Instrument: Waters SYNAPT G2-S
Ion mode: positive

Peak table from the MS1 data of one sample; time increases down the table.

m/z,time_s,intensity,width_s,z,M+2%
595.258,792,5.3e2,2,-,-
405.161,792,4.4e2,4,-,-
208.094,792,5.7e2,12,-,-
551.248,792,4.9e2,6,-,-
258.275,792,4.7e2,6,-,-
577.253,792,4.5e2,1,-,-
453.182,792,4.5e2,8,-,-
603.276,793,7.0e2,1,-,-
199.105,793,6.7e2,2,-,-
183.082,793,4.6e2,14,-,-
533.235,793,5.5e2,5,-,-
400.137,793,4.6e2,8,-,-
832.214,793,4.0e2,1,-,-
361.137,793,4.2e2,7,-,-
479.214,794,7.6e2,2,-,-
573.229,794,5.8e2,4,-,-
682.339,794,4.7e2,4,-,-
374.335,794,4.7e2,8,-,-
659.240,794,4.1e2,3,-,-
665.313,794,4.2e2,4,-,-
505.229,794,4.0e2,5,-,-
564.262,794,4.5e2,4,-,-
576.258,794,4.8e2,4,-,-
981.261,794,4.0e2,4,-,-
615.197,794,3.9e2,4,-,-
433.157,794,5.1e2,16,-,-
659.231,794,4.1e2,1,-,-
773.349,794,4.1e2,2,-,-
180.100,795,5.7e2,3,-,-
485.200,795,4.1e2,4,-,-
390.162,795,7.8e2,5,-,-
486.185,795,4.3e2,1,-,-
351.150,795,4.0e2,18,-,-
493.220,795,4.8e2,6,-,-
503.210,795,4.2e2,4,-,-
550.245,795,8.1e2,10,-,-
745.346,795,5.4e2,6,1,-
326.373,795,4.4e2,15,-,-
506.209,796,7.0e2,11,-,-
240.227,796,6.6e2,3,-,-
432.173,796,6.3e2,2,-,-
324.142,796,4.8e2,4,-,-
152.069,796,4.5e2,18,-,-
329.100,796,4.5e2,6,-,-
452.199,796,4.3e2,1,-,-
646.315,796,4.1e2,2,-,-
675.308,796,4.1e2,9,-,-
714.297,796,7.7e2,9,-,-
630.269,796,6.8e2,6,-,-
364.137,796,4.7e2,24,-,-
675.315,796,4.3e2,3,-,-
485.194,796,4.5e2,3,-,-
604.272,796,4.3e2,12,-,-
230.245,796,4.0e2,1,-,-
674.315,797,5.4e2,2,-,-
434.194,797,4.6e2,6,-,-
595.250,797,4.2e2,4,-,-
670.261,798,5.2e2,4,-,-
682.339,798,6.3e2,1,-,-
588.204,798,5.1e2,3,-,-
812.332,798,4.6e2,5,-,-
630.278,798,3.9e2,2,-,-
648.281,798,5.2e2,14,-,-
309.003,798,5.1e2,8,-,-
505.227,798,4.2e2,11,-,-
206.992,798,5.6e2,3,-,-
557.215,798,5.0e2,2,-,-
572.235,798,4.5e2,3,-,-
326.373,798,4.4e2,2,-,-
816.379,798,4.1e2,2,-,-
286.306,799,5.0e2,6,-,-
378.161,799,4.4e2,1,-,-
296.290,799,4.1e2,4,-,-
730.272,799,5.1e2,15,-,-
270.139,799,5.1e2,2,-,-
324.149,799,5.8e2,10,-,-
175.116,799,5.2e2,10,-,-
467.228,799,4.8e2,5,-,-
908.243,799,4.6e2,6,-,-
649.297,799,4.4e2,5,-,-
835.220,800,5.0e2,3,-,-
686.188,800,5.4e2,10,-,-
524.218,800,5.0e2,7,-,-
564.257,800,4.1e2,4,-,-
428.029,800,8.1e2,8,-,-
346.122,800,5.6e2,4,-,-
487.499,800,5.5e2,8,-,-
576.262,800,4.0e2,5,-,-
241.268,802,4.4e2,8,-,-
556.228,802,4.4e2,5,-,-
356.110,804,4.1e2,10,-,-
434.190,804,4.0e2,6,-,-
320.111,804,4.1e2,13,-,-
502.192,804,5.6e2,4,-,-
714.302,804,4.9e2,3,-,-
595.253,804,4.6e2,3,-,-
682.340,805,4.4e2,3,-,-
489.184,805,5.2e2,3,-,-
242.279,805,4.6e2,3,-,-
741.302,805,4.1e2,6,-,-
832.236,805,6.2e2,2,-,-
577.243,805,5.2e2,13,-,-
489.192,805,4.6e2,4,-,-
647.299,805,4.0e2,8,-,-
428.030,806,7.4e2,6,-,-
714.298,806,6.5e2,4,-,-
604.270,806,5.2e2,4,-,-
258.276,806,4.8e2,4,-,-
646.322,806,4.0e2,6,2,-
630.270,806,6.5e2,11,-,-
518.167,806,4.5e2,8,-,-
906.245,806,4.5e2,7,-,-
462.183,806,4.8e2,2,-,-
659.243,806,4.0e2,2,-,-
659.235,807,5.9e2,5,-,-
280.093,807,5.4e2,15,-,-
296.291,807,4.9e2,2,-,-
471.175,807,4.0e2,3,-,-
545.216,807,4.7e2,4,-,-
686.237,807,4.5e2,4,-,-
576.266,807,4.4e2,8,-,-
610.176,807,6.2e2,4,-,-
409.174,807,5.6e2,22,-,-
772.342,807,4.0e2,18,-,-
417.162,807,6.7e2,16,-,-
648.285,807,5.6e2,3,-,-
307.125,807,5.1e2,8,-,-
533.237,808,6.5e2,3,-,-
597.302,808,5.0e2,3,-,-
493.225,808,4.8e2,5,-,-
728.349,808,4.6e2,1,-,-
537.261,808,5.5e2,4,-,-
158.949,808,4.5e2,10,-,-
286.306,808,4.5e2,11,-,-
515.208,808,5.7e2,10,-,-
270.141,808,4.5e2,10,-,-
595.255,808,3.9e2,6,-,-
228.087,808,4.7e2,17,-,-
719.318,808,4.6e2,15,-,-
180.100,809,4.8e2,19,-,-
556.237,809,4.6e2,16,-,-
493.220,809,4.4e2,1,-,-
675.308,809,4.6e2,14,-,-
486.184,809,4.5e2,21,-,-
752.223,809,4.9e2,19,-,-
560.234,809,4.1e2,3,-,-
515.213,809,4.6e2,5,-,-
400.137,809,4.5e2,2,-,-
648.276,809,4.4e2,1,-,-
835.224,809,4.3e2,5,-,-
391.147,810,7.1e2,11,-,-
759.218,810,7.0e2,6,-,-
432.172,810,6.9e2,7,-,-
297.139,810,3.9e2,3,-,-
682.342,810,4.5e2,5,-,-
493.228,810,5.6e2,4,-,-
356.110,810,4.5e2,5,-,-
745.340,811,6.5e2,7,-,-
577.246,812,7.9e2,3,-,-
462.199,812,6.2e2,2,-,-
433.157,812,5.0e2,2,-,-
604.267,812,4.3e2,6,-,-
610.174,813,5.9e2,6,-,-
503.204,813,5.0e2,6,-,-
502.196,813,3.9e2,10,-,-
480.210,813,4.5e2,5,-,-
659.237,813,6.9e2,5,-,-
435.173,813,6.4e2,6,-,-
462.179,813,4.8e2,2,-,-
907.245,813,4.4e2,15,-,-
684.180,814,4.0e2,2,-,-
524.218,814,4.9e2,1,-,-
648.277,814,5.0e2,2,-,-
515.216,815,4.8e2,2,-,-
474.179,815,4.4e2,10,-,-
834.226,815,5.1e2,10,1,-
730.270,815,5.1e2,14,-,-
324.141,816,5.7e2,4,-,-
906.241,816,6.5e2,3,-,-
236.088,816,5.1e2,3,-,-
487.496,816,5.1e2,2,-,-
856.366,816,4.4e2,3,-,-
644.264,816,4.3e2,11,-,-
489.198,816,4.2e2,6,-,-
397.135,816,4.0e2,4,-,-
422.188,816,6.0e2,9,-,-
648.286,816,4.9e2,2,-,-
433.158,816,4.2e2,2,-,-
242.283,816,4.0e2,2,-,-
351.150,817,4.6e2,7,-,-
471.173,817,4.4e2,1,-,-
452.198,817,4.1e2,1,-,-
476.199,817,4.5e2,4,-,-
480.214,817,4.1e2,4,-,-
588.201,817,7.9e2,3,-,-
686.190,817,6.1e2,16,1,-
258.276,817,3.9e2,2,-,-
391.144,818,6.1e2,3,-,-
268.296,818,4.8e2,6,-,-
746.368,818,4.6e2,3,-,-
